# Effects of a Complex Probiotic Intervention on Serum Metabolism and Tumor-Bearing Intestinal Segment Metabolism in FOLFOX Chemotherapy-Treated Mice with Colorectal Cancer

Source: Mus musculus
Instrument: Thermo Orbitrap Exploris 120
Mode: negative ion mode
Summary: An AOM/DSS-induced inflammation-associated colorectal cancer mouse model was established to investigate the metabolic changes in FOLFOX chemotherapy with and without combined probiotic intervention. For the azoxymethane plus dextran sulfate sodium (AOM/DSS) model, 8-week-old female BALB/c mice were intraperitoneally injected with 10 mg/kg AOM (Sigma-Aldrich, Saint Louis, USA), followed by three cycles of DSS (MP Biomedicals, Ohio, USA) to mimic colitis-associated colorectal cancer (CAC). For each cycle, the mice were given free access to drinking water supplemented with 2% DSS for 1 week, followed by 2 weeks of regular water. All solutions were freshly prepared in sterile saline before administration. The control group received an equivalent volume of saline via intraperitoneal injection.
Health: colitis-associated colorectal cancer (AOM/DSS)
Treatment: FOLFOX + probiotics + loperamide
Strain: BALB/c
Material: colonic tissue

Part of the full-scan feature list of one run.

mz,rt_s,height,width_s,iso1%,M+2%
594.164,224,3.6e5,3,-,-
156.029,224,2.7e5,3,-,-
296.062,224,2.4e5,4,-,-
600.178,224,2.3e5,2,-,-
457.134,224,1.9e5,4,-,-
134.049,225,1.6e6,3,-,-
620.119,225,1.6e6,3,-,-
361.100,225,8.4e5,3,-,-
230.066,225,8.2e5,5,11,-
688.121,225,8.0e5,2,-,-
299.025,225,7.6e5,4,-,-
135.980,225,7.4e5,3,-,-
217.046,225,7.3e5,3,-,-
467.058,225,6.6e5,2,46,-
562.090,225,6.2e5,2,-,-
411.077,225,5.6e5,4,-,-
636.093,225,5.0e5,3,24,-
305.043,225,4.0e5,4,-,-
380.058,225,3.6e5,3,-,-
78.959,225,2.6e5,4,-,-
166.014,225,2.5e5,5,-,-
181.985,225,2.3e5,3,-,-
152.995,225,2.0e5,7,-,-
239.033,225,1.9e5,3,-,-
130.998,225,1.8e5,4,-,-
833.119,225,1.8e5,3,-,-
273.071,225,1.6e5,3,-,-
331.054,225,1.3e6,3,12,8
552.117,225,1.2e6,3,19,-
574.100,225,1.2e6,4,19,-
399.056,225,1.2e6,3,18,-
327.107,225,1.1e6,3,-,-
191.019,225,1.1e6,6,8,-
107.066,225,1.1e6,3,-,-
558.131,225,8.0e5,3,-,-
243.061,225,7.0e5,3,-,-
580.113,225,6.4e5,3,-,-
488.160,225,6.3e5,4,22,-
568.091,225,5.5e5,3,-,-
293.098,225,5.1e5,3,-,-
